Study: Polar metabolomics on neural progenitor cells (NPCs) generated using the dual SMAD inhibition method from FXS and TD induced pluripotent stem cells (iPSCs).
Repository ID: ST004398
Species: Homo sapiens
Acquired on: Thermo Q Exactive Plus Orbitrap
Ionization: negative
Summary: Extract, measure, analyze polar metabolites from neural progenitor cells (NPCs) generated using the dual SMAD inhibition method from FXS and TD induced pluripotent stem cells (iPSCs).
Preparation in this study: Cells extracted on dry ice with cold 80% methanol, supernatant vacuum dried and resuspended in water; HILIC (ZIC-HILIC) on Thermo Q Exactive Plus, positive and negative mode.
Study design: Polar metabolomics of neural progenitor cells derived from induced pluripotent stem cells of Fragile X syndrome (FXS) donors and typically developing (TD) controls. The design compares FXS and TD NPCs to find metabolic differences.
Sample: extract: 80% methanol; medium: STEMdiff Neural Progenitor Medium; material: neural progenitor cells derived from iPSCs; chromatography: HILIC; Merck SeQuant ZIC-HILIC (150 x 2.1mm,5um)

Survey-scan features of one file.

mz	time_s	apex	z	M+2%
188.082	890	1.8e5	-	-
138.019	890	1.5e5	-	-
71.012	890	1.4e5	-	-
189.089	890	1.4e5	-	-
220.101	890	1.3e5	-	-
118.003	891	5.0e5	-	-
89.013	891	4.9e5	-	-
217.073	891	4.5e5	-	-
147.055	891	3.4e5	-	-
119.035	891	3.1e5	-	-
188.046	891	2.9e5	-	-
163.050	891	2.5e5	-	-
121.003	891	2.1e5	-	-
92.013	891	1.9e5	-	-
165.030	891	1.8e5	-	-
285.111	891	1.8e5	-	-
141.020	891	1.8e5	-	-
197.057	891	1.8e5	-	-
254.105	891	1.7e5	-	-
234.063	891	1.5e5	-	-
204.077	891	1.5e5	-	-
214.109	891	1.5e5	-	-
203.068	891	1.4e5	-	-
211.062	891	1.3e5	-	-
149.071	891	1.3e5	-	-
199.098	891	1.2e5	-	-
133.040	893	1.1e6	-	-
116.024	893	1.1e6	-	-
146.071	893	1.0e6	-	-
216.089	893	1.0e6	-	-
198.078	893	1.0e6	-	-
190.073	893	9.9e5	-	-
117.020	893	9.6e5	-	-
214.073	893	9.6e5	-	-
201.078	893	9.6e5	-	-
179.057	893	9.3e5	-	-
191.057	893	9.1e5	-	-
188.057	893	9.1e5	-	-
135.030	893	8.5e5	-	-
178.061	893	8.3e5	-	-
